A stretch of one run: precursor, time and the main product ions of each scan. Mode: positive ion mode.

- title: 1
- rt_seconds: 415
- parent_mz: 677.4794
Peak m/z | Int.
--- | ---
176.954 | 0.06
226.951 | 0.07
308.889 | 0.05
314.353 | 0.06
380.188 | 0.06
387.390 | 0.06
404.189 | 0.05
481.270 | 0.08
616.271 | 0.06
677.486 | 1.00
//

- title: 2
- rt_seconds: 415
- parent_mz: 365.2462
Peak m/z | Int.
--- | ---
117.067 | 0.44
137.132 | 0.51
140.082 | 0.47
155.016 | 0.50
174.992 | 0.50
195.111 | 0.47
202.926 | 0.46
226.946 | 0.48
241.121 | 1.00
285.144 | 0.47
//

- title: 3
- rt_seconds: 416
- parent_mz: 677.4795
Peak m/z | Int.
--- | ---
158.965 | 0.05
337.211 | 0.02
385.182 | 0.03
481.263 | 0.04
561.952 | 0.03
581.525 | 0.02
624.947 | 0.03
648.130 | 0.02
675.389 | 0.03
677.478 | 1.00
//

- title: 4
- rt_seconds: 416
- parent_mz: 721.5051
Peak m/z | Int.
--- | ---
150.067 | 0.11
274.885 | 0.12
302.237 | 0.11
323.039 | 0.13
337.116 | 0.11
352.800 | 0.12
466.116 | 0.11
616.003 | 0.13
676.040 | 0.13
721.507 | 1.00
//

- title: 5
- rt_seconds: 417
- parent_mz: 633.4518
Peak m/z | Int.
--- | ---
184.888 | 0.06
226.952 | 0.09
272.988 | 0.06
291.228 | 0.07
401.121 | 0.06
545.611 | 0.09
578.060 | 0.08
604.552 | 0.06
631.437 | 0.07
633.456 | 1.00
//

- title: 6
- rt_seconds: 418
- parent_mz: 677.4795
Peak m/z | Int.
--- | ---
184.882 | 0.05
235.098 | 0.04
300.216 | 0.05
301.113 | 0.04
355.886 | 0.05
483.173 | 0.04
544.347 | 0.06
610.399 | 0.04
675.463 | 0.05
677.476 | 1.00
//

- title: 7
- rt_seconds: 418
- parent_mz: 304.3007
Peak m/z | Int.
--- | ---
212.235 | 1.00
251.128 | 0.35
263.195 | 0.36
//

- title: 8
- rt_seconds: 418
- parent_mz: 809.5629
Peak m/z | Int.
--- | ---
227.027 | 0.37
281.121 | 0.27
288.936 | 0.31
289.922 | 0.31
305.129 | 0.29
323.157 | 0.28
366.215 | 0.34
390.300 | 0.30
500.106 | 0.27
809.558 | 1.00
//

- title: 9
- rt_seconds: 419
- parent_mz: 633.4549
Peak m/z | Int.
--- | ---
240.886 | 0.02
437.240 | 0.07
467.303 | 0.02
502.874 | 0.02
527.114 | 0.02
544.431 | 0.02
590.555 | 0.03
626.465 | 0.02
631.440 | 0.03
633.454 | 1.00
//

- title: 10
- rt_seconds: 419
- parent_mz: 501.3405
Peak m/z | Int.
--- | ---
139.971 | 0.37
149.018 | 0.42
226.958 | 0.36
239.976 | 0.33
266.811 | 0.29
305.105 | 0.50
429.312 | 0.27
457.983 | 0.33
499.297 | 0.31
501.340 | 1.00
//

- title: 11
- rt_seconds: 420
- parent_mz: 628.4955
Peak m/z | Int.
--- | ---
107.971 | 0.82
215.125 | 0.85
253.864 | 0.82
261.162 | 0.87
312.921 | 0.80
344.786 | 0.85
365.145 | 0.75
415.243 | 1.00
511.372 | 0.71
625.385 | 0.75
//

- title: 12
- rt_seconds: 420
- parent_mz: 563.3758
Peak m/z | Int.
--- | ---
119.091 | 0.23
145.101 | 0.23
184.880 | 0.37
202.957 | 0.29
309.211 | 0.24
421.169 | 0.25
532.612 | 0.31
561.421 | 0.25
561.608 | 0.30
563.379 | 1.00
//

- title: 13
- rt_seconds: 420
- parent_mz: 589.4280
Peak m/z | Int.
--- | ---
184.892 | 0.06
229.095 | 0.03
355.008 | 0.02
393.207 | 0.05
395.231 | 0.03
449.930 | 0.03
524.831 | 0.03
580.287 | 0.02
586.942 | 0.02
589.428 | 1.00
//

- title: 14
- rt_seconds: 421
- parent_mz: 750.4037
Peak m/z | Int.
--- | ---
335.083 | 0.10
487.196 | 0.12
519.306 | 0.10
693.350 | 0.23
694.343 | 0.17
695.332 | 0.16
709.376 | 1.00
710.386 | 0.59
711.381 | 0.37
712.379 | 0.13
//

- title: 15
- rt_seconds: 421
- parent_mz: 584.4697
Peak m/z | Int.
--- | ---
107.967 | 0.83
133.092 | 0.85
199.015 | 0.77
293.173 | 0.90
303.234 | 1.00
343.157 | 0.92
385.173 | 0.92
388.149 | 0.94
501.375 | 0.77
504.022 | 0.83
//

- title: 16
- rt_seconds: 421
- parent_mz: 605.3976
Peak m/z | Int.
--- | ---
134.093 | 0.46
200.951 | 0.36
243.174 | 0.38
309.872 | 0.48
321.124 | 0.36
325.821 | 0.38
351.223 | 0.37
361.280 | 0.39
385.206 | 0.47
605.405 | 1.00
//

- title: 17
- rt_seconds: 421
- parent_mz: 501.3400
Peak m/z | Int.
--- | ---
144.911 | 0.72
184.882 | 0.82
185.104 | 0.86
293.116 | 0.80
326.173 | 0.90
343.172 | 0.98
352.172 | 0.88
383.781 | 0.78
463.181 | 1.00
487.088 | 0.78
//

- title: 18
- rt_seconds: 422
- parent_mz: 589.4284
Peak m/z | Int.
--- | ---
200.873 | 0.17
248.884 | 0.16
260.953 | 0.18
265.162 | 0.18
319.814 | 0.17
334.155 | 0.20
393.188 | 0.17
439.183 | 0.18
527.470 | 0.16
589.428 | 1.00
//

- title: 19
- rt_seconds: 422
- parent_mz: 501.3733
Peak m/z | Int.
--- | ---
129.985 | 0.04
141.958 | 0.05
159.968 | 0.05
264.770 | 0.06
286.843 | 0.05
305.149 | 0.05
414.185 | 0.06
434.777 | 0.05
435.043 | 0.06
501.373 | 1.00
//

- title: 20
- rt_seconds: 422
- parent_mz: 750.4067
Peak m/z | Int.
--- | ---
330.899 | 0.08
471.144 | 0.10
653.318 | 0.17
654.315 | 0.09
656.324 | 0.08
693.339 | 0.22
709.382 | 1.00
710.380 | 0.41
711.380 | 0.60
712.381 | 0.21
//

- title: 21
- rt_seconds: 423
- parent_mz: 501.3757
Peak m/z | Int.
--- | ---
157.019 | 0.03
169.048 | 0.03
202.062 | 0.03
225.031 | 0.04
260.114 | 0.03
313.075 | 0.03
341.306 | 0.04
380.176 | 0.03
438.245 | 0.03
501.377 | 1.00
//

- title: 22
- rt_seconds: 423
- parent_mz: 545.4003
Peak m/z | Int.
--- | ---
123.114 | 0.08
184.883 | 0.06
301.227 | 0.07
303.179 | 0.07
345.163 | 0.08
377.917 | 0.06
398.129 | 0.06
420.978 | 0.06
542.571 | 0.07
545.404 | 1.00
//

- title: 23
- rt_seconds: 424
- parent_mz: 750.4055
Peak m/z | Int.
--- | ---
631.431 | 0.12
653.294 | 0.14
693.347 | 0.34
694.354 | 0.22
709.382 | 1.00
710.383 | 0.56
711.375 | 0.59
712.383 | 0.28
713.374 | 0.12
748.480 | 0.12
//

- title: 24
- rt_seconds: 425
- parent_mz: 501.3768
Peak m/z | Int.
--- | ---
95.886 | 0.06
116.067 | 0.05
184.888 | 0.05
185.883 | 0.05
259.002 | 0.06
305.165 | 0.13
342.782 | 0.06
379.218 | 0.04
499.359 | 0.05
501.378 | 1.00
//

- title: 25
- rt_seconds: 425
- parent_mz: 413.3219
Peak m/z | Int.
--- | ---
114.018 | 0.12
153.000 | 0.11
284.324 | 0.03
295.182 | 0.09
297.203 | 0.07
314.991 | 0.04
320.013 | 0.09
334.865 | 0.10
371.173 | 0.10
413.326 | 1.00
//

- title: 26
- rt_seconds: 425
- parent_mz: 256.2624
Peak m/z | Int.
--- | ---
104.946 | 0.51
126.962 | 0.23
151.948 | 0.52
157.971 | 1.00
163.029 | 0.59
181.167 | 0.74
//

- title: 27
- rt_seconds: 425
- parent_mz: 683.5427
Peak m/z | Int.
--- | ---
109.103 | 0.32
221.178 | 0.28
240.874 | 0.30
265.960 | 0.27
338.880 | 0.29
353.272 | 1.00
371.295 | 0.27
642.806 | 0.30
680.422 | 0.39
681.412 | 0.29
//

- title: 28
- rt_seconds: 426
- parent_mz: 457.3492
Peak m/z | Int.
--- | ---
107.965 | 0.05
117.071 | 0.06
145.103 | 0.07
197.130 | 0.05
236.070 | 0.07
276.929 | 0.05
326.706 | 0.05
346.885 | 0.06
393.433 | 0.06
457.350 | 1.00
//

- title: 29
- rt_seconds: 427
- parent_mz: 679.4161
Peak m/z | Int.
--- | ---
150.014 | 0.37
184.888 | 0.34
276.879 | 0.34
289.167 | 0.31
349.190 | 0.42
357.146 | 0.34
379.109 | 0.34
413.295 | 0.33
662.888 | 0.47
677.482 | 1.00
//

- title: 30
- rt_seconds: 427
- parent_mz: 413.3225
Peak m/z | Int.
--- | ---
133.007 | 0.08
133.108 | 0.12
161.134 | 0.11
165.005 | 0.08
171.800 | 0.13
184.891 | 0.08
292.265 | 0.11
297.290 | 0.08
301.235 | 0.10
413.322 | 1.00
//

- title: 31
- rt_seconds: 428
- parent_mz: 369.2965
Peak m/z | Int.
--- | ---
147.117 | 1.00
184.888 | 0.70
194.082 | 0.83
223.101 | 0.75
237.875 | 0.81
251.069 | 0.47
253.164 | 0.60
310.311 | 0.70
317.125 | 0.68
333.905 | 0.72
//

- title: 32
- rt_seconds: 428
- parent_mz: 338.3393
Peak m/z | Int.
--- | ---
121.101 | 0.34
152.108 | 0.32
159.124 | 0.40
172.100 | 0.37
189.044 | 0.27
195.085 | 0.31
224.131 | 1.00
225.137 | 0.48
238.139 | 0.31
336.261 | 0.37
//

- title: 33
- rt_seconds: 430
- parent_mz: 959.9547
Peak m/z | Int.
--- | ---
97.896 | 0.46
158.961 | 0.46
226.960 | 1.00
376.209 | 0.44
429.226 | 0.41
470.730 | 0.45
495.183 | 0.46
496.855 | 0.42
531.694 | 0.40
662.622 | 0.54
//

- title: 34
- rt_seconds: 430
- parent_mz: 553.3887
Peak m/z | Int.
--- | ---
119.080 | 0.26
263.192 | 0.32
286.142 | 0.25
313.180 | 1.00
314.190 | 0.28
315.182 | 0.27
419.190 | 0.26
420.157 | 0.24
438.283 | 0.24
518.363 | 0.30
//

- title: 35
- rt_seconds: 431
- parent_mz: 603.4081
Peak m/z | Int.
--- | ---
179.011 | 0.24
181.952 | 0.37
200.864 | 0.31
273.248 | 0.25
333.210 | 0.29
419.268 | 0.27
428.727 | 0.27
472.783 | 0.27
601.322 | 0.30
603.415 | 1.00
//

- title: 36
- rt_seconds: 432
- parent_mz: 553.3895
Peak m/z | Int.
--- | ---
123.114 | 0.24
132.998 | 0.23
218.913 | 0.25
263.098 | 0.25
263.198 | 0.28
272.925 | 0.25
313.180 | 1.00
314.178 | 0.65
332.785 | 0.24
372.111 | 0.28
//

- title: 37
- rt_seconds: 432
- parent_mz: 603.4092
Peak m/z | Int.
--- | ---
105.001 | 0.27
158.963 | 0.31
185.888 | 0.25
226.952 | 0.25
250.176 | 0.43
348.108 | 0.26
375.205 | 0.29
561.881 | 0.30
601.385 | 0.25
603.402 | 1.00
//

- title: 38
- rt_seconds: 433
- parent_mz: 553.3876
Peak m/z | Int.
--- | ---
129.990 | 0.15
174.019 | 0.16
184.882 | 0.26
186.040 | 0.21
207.035 | 0.16
298.347 | 0.17
307.072 | 0.15
313.180 | 1.00
314.185 | 0.22
550.613 | 0.21
//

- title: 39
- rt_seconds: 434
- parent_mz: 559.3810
Peak m/z | Int.
--- | ---
140.145 | 0.18
173.072 | 0.18
180.006 | 0.21
284.817 | 0.15
285.277 | 0.17
307.229 | 0.15
439.337 | 0.14
478.691 | 0.19
557.291 | 0.15
559.374 | 1.00
//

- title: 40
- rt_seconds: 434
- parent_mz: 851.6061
Peak m/z | Int.
--- | ---
158.965 | 0.23
202.948 | 0.18
300.996 | 0.24
326.896 | 0.26
346.269 | 0.23
438.783 | 0.27
537.385 | 0.26
538.789 | 0.23
553.393 | 0.20
851.609 | 1.00
//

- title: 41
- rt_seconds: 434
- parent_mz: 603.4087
Peak m/z | Int.
--- | ---
128.952 | 0.66
151.970 | 0.73
161.010 | 0.64
271.153 | 1.00
436.958 | 0.63
463.203 | 0.63
490.305 | 0.69
538.392 | 0.80
601.370 | 0.90
601.502 | 0.66
//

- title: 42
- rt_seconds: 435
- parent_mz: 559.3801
Peak m/z | Int.
--- | ---
216.919 | 0.33
250.167 | 0.36
281.281 | 0.34
316.182 | 0.33
366.363 | 0.40
468.986 | 0.43
506.456 | 0.34
512.304 | 0.53
557.474 | 0.40
559.382 | 1.00
//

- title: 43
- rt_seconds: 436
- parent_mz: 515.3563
Peak m/z | Int.
--- | ---
176.081 | 0.22
225.894 | 0.18
250.173 | 0.19
250.879 | 0.27
353.274 | 0.27
372.165 | 0.19
446.264 | 0.18
501.144 | 0.18
512.318 | 0.25
515.356 | 1.00
//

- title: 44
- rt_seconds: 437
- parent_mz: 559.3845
Peak m/z | Int.
--- | ---
205.183 | 0.41
226.940 | 0.43
229.173 | 0.56
303.019 | 0.46
350.176 | 0.52
356.161 | 0.46
450.310 | 0.42
490.754 | 0.47
535.131 | 0.43
559.378 | 1.00
//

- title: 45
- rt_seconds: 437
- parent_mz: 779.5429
Peak m/z | Int.
--- | ---
208.972 | 0.25
249.154 | 0.26
252.872 | 0.20
265.960 | 0.25
360.868 | 0.20
379.225 | 0.24
485.863 | 0.21
553.403 | 0.27
740.783 | 0.20
779.540 | 1.00
//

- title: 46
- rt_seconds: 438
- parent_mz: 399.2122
Peak m/z | Int.
--- | ---
95.092 | 1.00
156.141 | 0.84
194.115 | 0.96
199.993 | 0.80
243.072 | 0.78
261.084 | 0.82
283.259 | 0.86
285.290 | 0.73
296.293 | 0.67
378.376 | 0.73
//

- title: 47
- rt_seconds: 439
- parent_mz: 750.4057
Peak m/z | Int.
--- | ---
653.326 | 0.09
693.352 | 0.32
694.353 | 0.20
695.352 | 0.18
696.349 | 0.13
709.380 | 1.00
710.382 | 0.46
711.382 | 0.49
712.383 | 0.11
713.383 | 0.07
//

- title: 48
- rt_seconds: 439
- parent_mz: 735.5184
Peak m/z | Int.
--- | ---
152.810 | 0.20
194.143 | 0.18
287.092 | 0.19
328.092 | 0.20
336.783 | 0.20
373.118 | 0.21
449.170 | 0.19
622.253 | 0.19
648.561 | 0.21
735.519 | 1.00
//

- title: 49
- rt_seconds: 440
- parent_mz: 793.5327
Peak m/z | Int.
--- | ---
158.963 | 0.43
185.893 | 0.58
252.875 | 0.43
283.991 | 0.47
344.804 | 0.44
346.780 | 0.58
389.208 | 0.43
439.149 | 0.45
705.827 | 0.58
793.535 | 1.00
//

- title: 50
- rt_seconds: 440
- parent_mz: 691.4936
Peak m/z | Int.
--- | ---
291.242 | 0.12
311.332 | 0.12
339.319 | 0.12
360.018 | 0.12
400.890 | 0.12
431.331 | 0.15
448.193 | 0.14
463.336 | 0.14
553.399 | 0.14
691.498 | 1.00
//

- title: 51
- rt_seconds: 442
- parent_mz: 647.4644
Peak m/z | Int.
--- | ---
147.119 | 0.10
155.055 | 0.10
185.156 | 0.10
235.052 | 0.10
250.176 | 0.11
252.999 | 0.09
291.102 | 0.14
380.897 | 0.09
645.490 | 0.13
647.464 | 1.00
//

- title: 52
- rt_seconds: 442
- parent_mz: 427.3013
Peak m/z | Int.
--- | ---
128.950 | 0.41
185.999 | 0.34
198.008 | 0.35
224.828 | 0.31
256.114 | 0.39
269.121 | 0.29
282.266 | 0.34
298.133 | 0.30
311.290 | 0.82
427.304 | 1.00
//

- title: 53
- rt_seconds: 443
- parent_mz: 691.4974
Peak m/z | Int.
--- | ---
129.983 | 0.84
184.889 | 0.98
226.950 | 0.80
243.935 | 1.00
306.891 | 0.90
311.294 | 0.94
373.883 | 0.80
384.815 | 0.98
413.318 | 0.82
452.801 | 0.78
//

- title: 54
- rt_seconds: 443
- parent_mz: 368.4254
Peak m/z | Int.
--- | ---
125.868 | 0.12
173.221 | 0.10
277.107 | 0.13
290.101 | 0.13
325.333 | 0.14
327.105 | 0.15
328.254 | 0.11
336.170 | 0.09
351.165 | 0.13
368.426 | 1.00
//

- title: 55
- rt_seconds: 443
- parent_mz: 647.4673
Peak m/z | Int.
--- | ---
184.890 | 0.19
235.043 | 0.21
235.117 | 0.20
252.885 | 0.17
441.288 | 0.17
561.408 | 0.19
606.383 | 0.19
633.614 | 0.18
643.245 | 0.17
647.464 | 1.00
//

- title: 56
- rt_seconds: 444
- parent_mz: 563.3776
Peak m/z | Int.
--- | ---
144.079 | 0.21
226.961 | 0.14
282.290 | 0.16
297.264 | 0.22
310.305 | 0.17
440.957 | 0.16
560.410 | 0.27
561.112 | 0.24
561.413 | 0.32
563.375 | 1.00
//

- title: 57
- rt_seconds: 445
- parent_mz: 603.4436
Peak m/z | Int.
--- | ---
128.950 | 0.09
177.139 | 0.09
184.888 | 0.09
246.155 | 0.14
466.314 | 0.10
489.244 | 0.10
517.367 | 0.13
518.372 | 0.16
566.032 | 0.09
603.442 | 1.00
//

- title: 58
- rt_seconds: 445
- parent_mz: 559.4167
Peak m/z | Int.
--- | ---
151.037 | 0.08
176.062 | 0.08
184.894 | 0.09
191.818 | 0.11
277.171 | 0.08
281.291 | 0.09
309.796 | 0.08
311.311 | 0.10
479.345 | 0.10
559.417 | 1.00
//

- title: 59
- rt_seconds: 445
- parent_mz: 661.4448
Peak m/z | Int.
--- | ---
128.959 | 0.89
175.953 | 1.00
216.933 | 0.91
228.204 | 0.82
297.240 | 0.80
365.328 | 0.95
428.937 | 0.80
528.298 | 0.76
604.303 | 0.82
659.699 | 0.89
//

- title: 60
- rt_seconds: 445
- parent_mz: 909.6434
Peak m/z | Int.
--- | ---
131.997 | 0.23
249.129 | 0.20
283.264 | 0.21
310.318 | 0.25
383.248 | 0.21
447.902 | 0.21
460.116 | 0.21
485.750 | 0.20
572.266 | 0.27
909.636 | 1.00
//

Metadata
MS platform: maXis
Study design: Spectral library of NIH Natural Product Library compounds, each acquired as a single pure compound at 10 µM in methanol by LC-MS/MS. There is no biological comparison; the runs serve as reference spectra.
Method: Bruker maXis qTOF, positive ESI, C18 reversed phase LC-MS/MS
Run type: standard
Material: natural product library compound MLS001159063
Dataset: NIH Natural Products Library
